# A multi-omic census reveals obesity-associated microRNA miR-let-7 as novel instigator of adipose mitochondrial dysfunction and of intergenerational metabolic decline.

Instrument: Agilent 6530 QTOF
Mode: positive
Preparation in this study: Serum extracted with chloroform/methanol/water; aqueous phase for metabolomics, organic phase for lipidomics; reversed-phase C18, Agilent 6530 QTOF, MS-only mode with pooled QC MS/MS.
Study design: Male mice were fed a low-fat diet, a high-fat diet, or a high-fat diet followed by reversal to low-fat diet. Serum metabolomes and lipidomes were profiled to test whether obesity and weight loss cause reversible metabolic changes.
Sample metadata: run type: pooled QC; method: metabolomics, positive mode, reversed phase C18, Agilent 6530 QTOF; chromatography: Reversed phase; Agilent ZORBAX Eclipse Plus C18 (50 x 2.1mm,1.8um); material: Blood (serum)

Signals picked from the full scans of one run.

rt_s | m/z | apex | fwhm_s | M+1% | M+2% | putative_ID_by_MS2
234 | 429.149 | 4.6e4 | 2 | 15 | - |
234 | 140.068 | 6.0e3 | 4 | - | - |
234 | 316.138 | 3.4e3 | 4 | - | - |
235 | 346.147 | 1.3e4 | 4 | - | - |
235 | 275.110 | 1.3e4 | 3 | - | - |
236 | 367.149 | 2.3e4 | 6 | - | - |
237 | 261.132 | 5.2e5 | 4 | 11 | - |
237 | 239.149 | 4.3e5 | 4 | 11 | 2 |
237 | 256.176 | 2.0e5 | 4 | 11 | - |
237 | 133.086 | 5.9e3 | 11 | - | - |
237 | 709.932 | 3.2e3 | 3 | - | - |
239 | 275.110 | 1.2e5 | 6 | - | - |
239 | 253.128 | 2.0e4 | 6 | - | - |
239 | 147.065 | 3.6e3 | 8 | - | - |
243 | 421.168 | 3.3e3 | 9 | - | - |
245 | 305.158 | 2.1e5 | 7 | - | - |
245 | 495.220 | 6.0e4 | 5 | - | - |
245 | 517.202 | 4.7e4 | 7 | - | - |
246 | 318.168 | 1.7e4 | 5 | - | - |
248 | 319.137 | 7.9e4 | 9 | - | - |
248 | 314.182 | 5.2e4 | 9 | - | - |
248 | 245.099 | 3.4e3 | 10 | - | - |
250 | 561.228 | 4.7e4 | 11 | - | - |
252 | 476.270 | 7.9e3 | 8 | - | - |
254 | 363.162 | 7.8e4 | 16 | - | - |
254 | 130.158 | 2.2e4 | 11 | 9 | - |
254 | 160.097 | 5.1e3 | 8 | - | - |
261 | 121.051 | 1.7e5 | 224 | - | - |
261 | 166.086 | 4.5e3 | 11 | - | - |
264 | 451.214 | 2.4e4 | 7 | - | - |
265 | 215.125 | 5.9e4 | 7 | 12 | - |
265 | 193.143 | 2.2e4 | 7 | - | - |
265 | 210.169 | 5.2e3 | 7 | - | - |
265 | 117.091 | 3.5e3 | 10 | - | - |
268 | 105.034 | 1.1e4 | 10 | - | - |
268 | 245.137 | 4.9e3 | 10 | - | - |
268 | 413.200 | 4.1e3 | 4 | - | - |
269 | 520.332 | 1.5e4 | 2 | 28 | - |
269 | 525.286 | 4.0e3 | 2 | - | - |
269 | 460.274 | 4.7e3 | 5 | - | - |
270 | 298.162 | 7.1e3 | 2 | - | - |
270 | 358.243 | 5.6e3 | 1 | - | - |
270 | 140.068 | 3.6e3 | 15 | - | - |
270 | 432.733 | 4.6e3 | 2 | 53 | - |
270 | 435.212 | 3.5e3 | 2 | 30 | - |
271 | 534.312 | 1.4e4 | 2 | 23 | 10 |
271 | 444.243 | 5.7e3 | 2 | 21 | - |
271 | 539.266 | 5.5e3 | 2 | 23 | - |
271 | 584.274 | 3.7e3 | 2 | - | - |
271 | 775.382 | 3.0e3 | 2 | 44 | - |
271 | 569.314 | 4.7e3 | 2 | 26 | - |
272 | 564.358 | 1.4e4 | 2 | 27 | - |
272 | 176.037 | 7.5e3 | 2 | - | - |
272 | 224.040 | 5.7e3 | 2 | - | - |
272 | 977.993 | 5.3e3 | 2 | - | - |
272 | 216.137 | 3.8e3 | 2 | - | - |
272 | 977.495 | 1.0e4 | 4 | 13 | - |
272 | 977.244 | 9.9e3 | 4 | 94 | - |
272 | 976.995 | 5.0e3 | 4 | - | - |
272 | 982.990 | 4.0e3 | 4 | - | - |
272 | 982.739 | 3.5e3 | 3 | 100 | - |
272 | 780.889 | 3.5e3 | 3 | 92 | - |
273 | 210.110 | 3.5e4 | 3 | 11 | - |
273 | 754.524 | 1.6e4 | 3 | 70 | - |
273 | 905.430 | 1.5e4 | 3 | - | - |
273 | 905.229 | 1.5e4 | 3 | 13 | - |
273 | 170.118 | 1.4e4 | 3 | - | - |
273 | 188.128 | 1.2e4 | 3 | 13 | - |
273 | 754.358 | 1.1e4 | 3 | 137 | - |
273 | 905.028 | 1.1e4 | 3 | - | - |
273 | 905.629 | 1.0e4 | 3 | - | - |
273 | 905.827 | 6.7e3 | 3 | - | - |
273 | 754.191 | 4.8e3 | 3 | - | - |
273 | 904.829 | 4.4e3 | 3 | - | - |
273 | 271.116 | 5.9e3 | 3 | - | - |
275 | 263.069 | 1.1e5 | 3 | 11 | - |
275 | 285.050 | 2.4e4 | 3 | - | - |
275 | 578.339 | 5.3e3 | 4 | - | - |
275 | 116.070 | 5.1e3 | 5 | - | - |
275 | 204.124 | 4.3e3 | 4 | - | - |
275 | 301.019 | 3.8e3 | 3 | - | - |
275 | 316.987 | 3.8e3 | 4 | - | - |
275 | 488.269 | 3.7e3 | 2 | - | - |
277 | 652.410 | 7.2e3 | 2 | 31 | - |
277 | 622.364 | 3.3e3 | 2 | - | - |
278 | 260.186 | 6.7e4 | 2 | 15 | - |
278 | 941.458 | 9.2e3 | 3 | 93 | - |
278 | 137.132 | 4.6e3 | 4 | 18 | - |
278 | 627.972 | 3.3e3 | 3 | 125 | - |
278 | 194.081 | 2.3e4 | 2 | - | - |
278 | 427.198 | 1.3e4 | 3 | 28 | - |
278 | 76.040 | 3.2e3 | 2 | - | - |
279 | 229.041 | 5.6e3 | 7 | - | - |
279 | 169.086 | 3.5e3 | 3 | - | - |
280 | 1045.537 | 4.6e3 | 1 | - | - |
280 | 174.112 | 1.4e4 | 2 | 15 | - |
280 | 114.067 | 5.1e3 | 31 | - | - |
280 | 128.107 | 3.0e3 | 2 | - | - |
281 | 226.143 | 1.6e4 | 2 | - | - |
281 | 266.137 | 1.0e4 | 2 | 20 | - |
281 | 352.165 | 4.0e3 | 4 | 32 | - |
281 | 614.345 | 3.3e3 | 2 | 71 | - |
281 | 324.994 | 3.1e3 | 2 | - | - |
281 | 474.790 | 4.2e3 | 2 | - | - |
281 | 947.565 | 3.3e3 | 2 | 57 | - |
282 | 312.142 | 2.4e4 | 2 | 17 | - |
282 | 290.160 | 7.1e3 | 2 | 17 | - |
282 | 800.849 | 5.0e3 | 2 | 73 | - |
282 | 328.116 | 3.0e3 | 2 | - | - |
283 | 274.179 | 4.2e3 | 2 | 26 | - |
283 | 373.104 | 4.8e3 | 2 | - | - |
284 | 371.134 | 3.0e3 | 3 | - | - |
284 | 296.149 | 8.3e3 | 4 | - | - |
285 | 307.095 | 5.8e5 | 5 | 13 | - |
285 | 329.076 | 2.0e5 | 5 | 13 | - |
285 | 613.180 | 1.7e5 | 3 | 26 | - |
285 | 657.143 | 4.7e4 | 3 | - | - |
285 | 345.047 | 2.1e4 | 5 | - | - |
285 | 361.014 | 1.3e4 | 6 | - | - |
285 | 973.185 | 8.6e3 | 3 | - | - |
285 | 181.010 | 7.8e3 | 7 | - | - |
285 | 351.058 | 6.7e3 | 6 | - | - |
285 | 77.039 | 5.1e3 | 3 | - | - |
285 | 173.026 | 4.0e3 | 3 | - | - |
285 | 165.091 | 3.9e3 | 3 | - | - |
285 | 349.063 | 3.7e3 | 3 | - | - |
290 | 933.960 | 8.3e4 | 6 | 60 | - |
290 | 945.450 | 1.6e4 | 7 | - | - |
291 | 376.137 | 1.2e4 | 2 | - | - |
291 | 983.488 | 1.1e4 | 2 | - | - |
291 | 983.198 | 5.5e3 | 3 | - | - |
291 | 116.071 | 4.4e3 | 2 | - | - |
291 | 224.126 | 3.7e3 | 7 | - | - |
292 | 983.766 | 5.2e3 | 5 | - | - |
292 | 174.113 | 2.3e4 | 3 | 11 | - |
292 | 461.155 | 5.1e3 | 6 | - | - |
292 | 351.121 | 5.1e5 | 3 | 15 | - | C14H24O8P+
292 | 373.103 | 3.8e5 | 3 | 15 | 2 |
292 | 389.075 | 2.9e4 | 3 | - | - |
292 | 981.042 | 4.1e3 | 5 | - | - |
292 | 980.910 | 3.7e3 | 6 | - | - |
292 | 137.132 | 3.0e3 | 13 | - | - |
298 | 395.148 | 5.3e5 | 3 | 17 | 3 |
298 | 417.130 | 4.1e5 | 4 | 17 | 3 |
298 | 833.250 | 3.0e4 | 3 | 37 | 10 |
298 | 433.102 | 2.8e4 | 4 | 17 | 9 |
298 | 789.285 | 2.2e4 | 3 | 32 | - |
298 | 849.226 | 5.5e3 | 3 | - | - |
298 | 811.265 | 4.6e3 | 3 | - | - |
298 | 449.066 | 3.9e3 | 4 | 19 | - |
298 | 827.234 | 3.4e3 | 3 | 33 | - |
300 | 439.112 | 1.3e4 | 3 | 18 | - |
302 | 439.174 | 7.2e5 | 4 | 20 | 4 |
302 | 461.156 | 4.6e5 | 4 | 20 | 4 |
302 | 477.128 | 4.3e4 | 4 | 18 | 10 |
302 | 493.091 | 5.9e3 | 5 | - | - |
306 | 483.201 | 4.9e5 | 3 | 22 | 4 |
306 | 505.183 | 3.2e5 | 4 | 23 | 4 |
306 | 521.155 | 2.8e4 | 4 | 23 | 13 |
306 | 537.118 | 3.3e3 | 3 | - | - |
309 | 527.226 | 9.0e5 | 3 | 25 | 5 |
309 | 549.208 | 4.7e5 | 3 | 24 | 5 |
309 | 544.252 | 1.1e5 | 3 | 23 | 5 |
309 | 565.180 | 5.3e4 | 3 | - | - |
309 | 581.144 | 8.1e3 | 3 | - | - |
309 | 587.163 | 5.1e3 | 3 | - | - |
310 | 125.000 | 3.4e3 | 13 | - | - |
312 | 593.233 | 3.3e5 | 7 | - | - |
312 | 331.211 | 3.0e3 | 7 | - | - |
314 | 632.304 | 2.7e5 | 9 | - | - |
317 | 676.330 | 1.6e5 | 7 | - | - |
319 | 720.355 | 4.1e4 | 11 | - | - |
319 | 183.102 | 7.2e3 | 11 | - | - |
323 | 212.165 | 4.6e3 | 2 | - | - |
324 | 244.155 | 2.8e5 | 4 | 14 | - |
324 | 227.128 | 2.5e5 | 4 | 13 | 2 |
324 | 249.110 | 2.1e5 | 4 | 14 | - |
324 | 265.084 | 2.3e4 | 4 | - | - |
327 | 288.182 | 8.0e5 | 9 | - | - |
330 | 165.091 | 1.5e4 | 11 | - | - |
330 | 77.039 | 9.4e3 | 11 | 9 | - |
330 | 133.086 | 5.6e3 | 11 | 10 | - |
330 | 209.118 | 5.6e3 | 11 | - | - |
332 | 376.234 | 1.0e6 | 7 | - | - |
341 | 373.273 | 5.8e3 | 8 | - | - |
341 | 406.203 | 3.8e3 | 9 | - | - |
345 | 320.186 | 6.8e3 | 5 | - | - |
347 | 200.237 | 5.5e3 | 2 | 19 | - |
347 | 125.986 | 3.0e3 | 41 | - | - |
348 | 141.958 | 6.3e3 | 50 | - | - |
348 | 140.068 | 3.8e3 | 51 | - | - |
349 | 182.984 | 4.3e3 | 46 | - | - |
349 | 276.160 | 4.5e3 | 2 | - | - |
350 | 272.258 | 6.1e3 | 2 | - | - |
350 | 214.252 | 5.4e3 | 2 | - | - |
350 | 391.282 | 4.5e3 | 2 | - | - |
351 | 343.295 | 2.4e4 | 2 | 29 | 5 |
351 | 365.277 | 2.2e4 | 2 | 21 | 4 |
351 | 381.249 | 4.5e3 | 3 | - | - |
351 | 230.248 | 8.2e3 | 1 | - | - |
